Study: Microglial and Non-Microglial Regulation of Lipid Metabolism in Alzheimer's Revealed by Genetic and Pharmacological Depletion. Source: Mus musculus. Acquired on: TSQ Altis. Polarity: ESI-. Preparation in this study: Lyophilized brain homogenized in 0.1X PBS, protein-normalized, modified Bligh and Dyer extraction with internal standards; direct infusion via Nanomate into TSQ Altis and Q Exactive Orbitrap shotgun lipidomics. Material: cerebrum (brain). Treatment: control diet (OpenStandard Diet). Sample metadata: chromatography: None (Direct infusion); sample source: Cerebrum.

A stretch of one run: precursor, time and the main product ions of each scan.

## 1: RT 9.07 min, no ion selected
<peaks>
550.3882 / 24,
551.3127 / 8,
564.4621 / 100,
565.5833 / 5,
658.5844 / 24
</peaks>

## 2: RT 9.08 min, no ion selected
<peaks>
550.5907 / 23,
551.3920 / 35,
564.4801 / 100,
565.3286 / 55,
646.7500 / 18,
647.9167 / 9
</peaks>

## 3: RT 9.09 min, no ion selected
<peaks>
550.4696 / 100,
551.2980 / 24,
555.5833 / 5,
564.4733 / 99,
565.3892 / 37
</peaks>

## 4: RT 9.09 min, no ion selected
<peaks>
550.4987 / 56,
551.7502 / 17,
564.4888 / 100,
565.5934 / 14,
587.5000 / 6,
620.7512 / 26,
646.5980 / 5,
668.5000 / 12,
673.1885 / 4
</peaks>

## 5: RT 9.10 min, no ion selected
<peaks>
550.5623 / 30,
551.5426 / 24,
564.5234 / 100,
565.3733 / 17,
646.6677 / 6
</peaks>

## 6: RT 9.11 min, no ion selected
<peaks>
528.1687 / 8,
550.5098 / 61,
551.6676 / 28,
564.5197 / 100,
565.4904 / 54,
646.6674 / 46,
647.8180 / 79
</peaks>

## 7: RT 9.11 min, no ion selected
<peaks>
550.5954 / 60,
562.4167 / 7,
563.4167 / 35,
564.4621 / 100,
565.6911 / 17,
647.4167 / 17
</peaks>

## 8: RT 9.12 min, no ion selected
<peaks>
513.4167 / 12,
522.3335 / 20,
550.7034 / 18,
551.5529 / 7,
564.3724 / 100,
565.6626 / 8,
593.7527 / 10,
646.9167 / 11,
648.6054 / 11
</peaks>

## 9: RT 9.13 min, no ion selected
<peaks>
537.5833 / 5,
550.4960 / 40,
551.5847 / 32,
564.4185 / 100,
565.3801 / 52,
567.2509 / 31,
592.7938 / 42,
632.2500 / 6,
646.5301 / 14,
648.7507 / 34,
660.7517 / 4
</peaks>

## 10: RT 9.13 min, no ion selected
<peaks>
536.8333 / 6,
550.2905 / 39,
551.5422 / 44,
552.4435 / 14,
564.5083 / 100,
565.4697 / 10,
573.1667 / 5,
591.1667 / 8,
592.5844 / 10,
609.2500 / 7,
632.5012 / 7,
646.5855 / 24,
647.3333 / 8
</peaks>

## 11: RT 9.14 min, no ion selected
<peaks>
550.6003 / 37,
551.4582 / 9,
564.4578 / 100,
565.6114 / 9,
592.6667 / 9,
621.6719 / 21
</peaks>

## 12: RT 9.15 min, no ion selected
<peaks>
550.4355 / 65,
564.4432 / 100,
565.4360 / 39,
571.5154 / 4,
575.2509 / 48,
646.5010 / 16,
647.6522 / 19
</peaks>

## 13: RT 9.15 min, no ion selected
<peaks>
550.4937 / 18,
551.5833 / 4,
555.4172 / 13,
564.4318 / 100,
565.5504 / 9,
571.0866 / 7
</peaks>

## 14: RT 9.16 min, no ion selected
<peaks>
550.5590 / 43,
564.5674 / 100,
566.6732 / 14,
578.7500 / 14,
647.6667 / 4
</peaks>

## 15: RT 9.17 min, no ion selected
<peaks>
550.4191 / 40,
564.3882 / 100,
565.4656 / 15,
579.5838 / 8,
592.3396 / 6,
618.7509 / 17,
647.8333 / 6,
648.4183 / 5,
677.3375 / 31
</peaks>

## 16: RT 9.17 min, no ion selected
<peaks>
525.4167 / 15,
550.5432 / 72,
551.6006 / 7,
564.5040 / 100,
565.5178 / 67,
618.4799 / 18
</peaks>

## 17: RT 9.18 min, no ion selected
<peaks>
550.3470 / 100,
551.4952 / 35,
564.4435 / 74,
565.6033 / 31,
566.5061 / 10,
588.5000 / 12,
634.5602 / 9,
644.7500 / 9,
646.8571 / 11
</peaks>

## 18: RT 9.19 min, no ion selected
<peaks>
550.4644 / 54,
551.5009 / 49,
552.3344 / 20,
555.2500 / 9,
564.5626 / 100,
565.8337 / 8,
646.5410 / 47
</peaks>

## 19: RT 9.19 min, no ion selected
<peaks>
550.4740 / 57,
551.3588 / 54,
564.3206 / 100,
587.2500 / 8,
592.5854 / 25,
593.3333 / 7
</peaks>

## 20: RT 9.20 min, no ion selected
<peaks>
550.4323 / 74,
564.4353 / 100,
565.5773 / 58,
566.5267 / 29,
606.5847 / 15,
647.8359 / 7
</peaks>

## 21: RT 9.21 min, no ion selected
<peaks>
550.4427 / 100,
551.2513 / 19,
563.0833 / 8,
564.4390 / 90,
565.4182 / 33,
575.4252 / 13,
646.6667 / 5,
647.7500 / 12
</peaks>

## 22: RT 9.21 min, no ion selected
<peaks>
550.6691 / 17,
551.7273 / 31,
564.5131 / 100,
565.4747 / 46
</peaks>

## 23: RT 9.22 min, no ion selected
<peaks>
550.5372 / 51,
551.5000 / 9,
552.5833 / 34,
553.2524 / 19,
563.5948 / 8,
564.4570 / 100,
565.3768 / 34,
566.6677 / 8,
580.2500 / 5,
592.4167 / 21,
618.3333 / 30,
625.0833 / 5,
635.5833 / 5,
646.5833 / 18,
647.1669 / 12,
648.4276 / 5
</peaks>

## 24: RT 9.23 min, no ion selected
<peaks>
550.4055 / 100,
551.5000 / 5,
557.4202 / 12,
564.5125 / 57,
565.5491 / 11,
566.2500 / 10,
578.1701 / 14,
592.6516 / 21,
621.6667 / 6,
634.5867 / 24,
646.4716 / 29,
648.4167 / 8,
668.1667 / 20
</peaks>

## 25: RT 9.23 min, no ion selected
<peaks>
536.5492 / 6,
549.1667 / 23,
550.4331 / 100,
551.4180 / 56,
552.8333 / 11,
553.4174 / 47,
559.3566 / 8,
564.4011 / 50,
565.4981 / 55,
646.5415 / 33,
647.7642 / 12,
649.5842 / 6,
673.2500 / 5,
677.3333 / 10
</peaks>

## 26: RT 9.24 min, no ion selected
<peaks>
550.5125 / 54,
564.4353 / 100,
565.4942 / 19
</peaks>

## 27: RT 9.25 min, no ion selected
<peaks>
527.2500 / 25,
536.3359 / 10,
537.8333 / 6,
550.3096 / 79,
551.6136 / 46,
564.3901 / 100,
565.5820 / 17,
578.5000 / 5,
619.8333 / 4,
646.6653 / 29
</peaks>

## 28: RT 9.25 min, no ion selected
<peaks>
550.4866 / 99,
564.5048 / 100,
565.6380 / 23,
618.7511 / 29,
620.7500 / 16,
646.4379 / 5
</peaks>

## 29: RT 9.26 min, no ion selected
<peaks>
550.4370 / 43,
564.3687 / 100,
565.7026 / 15,
646.7852 / 11
</peaks>

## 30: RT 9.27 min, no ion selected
<peaks>
550.5551 / 44,
551.2969 / 36,
564.3546 / 100,
565.5063 / 28,
596.5878 / 4,
618.7500 / 12,
619.2500 / 9,
646.4552 / 27,
660.5000 / 6
</peaks>

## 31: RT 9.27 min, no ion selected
<peaks>
550.6423 / 44,
551.6276 / 24,
564.5339 / 100,
565.2996 / 21,
676.6728 / 14
</peaks>

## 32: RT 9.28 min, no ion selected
<peaks>
550.4695 / 45,
551.6681 / 21,
564.3680 / 100,
565.5012 / 4,
580.8333 / 18
</peaks>

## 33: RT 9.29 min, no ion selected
<peaks>
550.5562 / 100,
551.3356 / 43,
563.3333 / 4,
564.3276 / 89,
565.5394 / 96,
634.6677 / 13,
646.6667 / 15,
647.4407 / 24
</peaks>

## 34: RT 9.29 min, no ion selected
<peaks>
550.5220 / 100,
564.4897 / 76,
565.4810 / 8
</peaks>

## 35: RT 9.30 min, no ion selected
<peaks>
536.5833 / 12,
550.5109 / 54,
564.4457 / 100,
565.3986 / 29,
688.1691 / 8
</peaks>

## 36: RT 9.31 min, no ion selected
<peaks>
550.5340 / 9,
552.5000 / 5,
564.4224 / 100,
565.2979 / 34,
583.4174 / 6,
646.6667 / 10,
665.5838 / 14,
673.1667 / 8
</peaks>

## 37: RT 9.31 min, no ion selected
<peaks>
550.5875 / 41,
551.6667 / 8,
564.4971 / 100,
565.6778 / 10,
606.7550 / 9,
618.3342 / 6,
657.6675 / 37
</peaks>

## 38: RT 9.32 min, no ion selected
<peaks>
550.6252 / 39,
551.4186 / 21,
562.6667 / 7,
564.3118 / 100,
565.6762 / 5,
647.5141 / 7
</peaks>

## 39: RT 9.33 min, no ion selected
<peaks>
550.5797 / 33,
551.5110 / 20,
564.3969 / 100,
565.6423 / 21
</peaks>

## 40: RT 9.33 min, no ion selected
<peaks>
550.4012 / 80,
551.5750 / 100,
562.5833 / 18,
564.3867 / 70,
565.6040 / 25,
596.5833 / 5,
646.5884 / 10,
648.9561 / 47
</peaks>
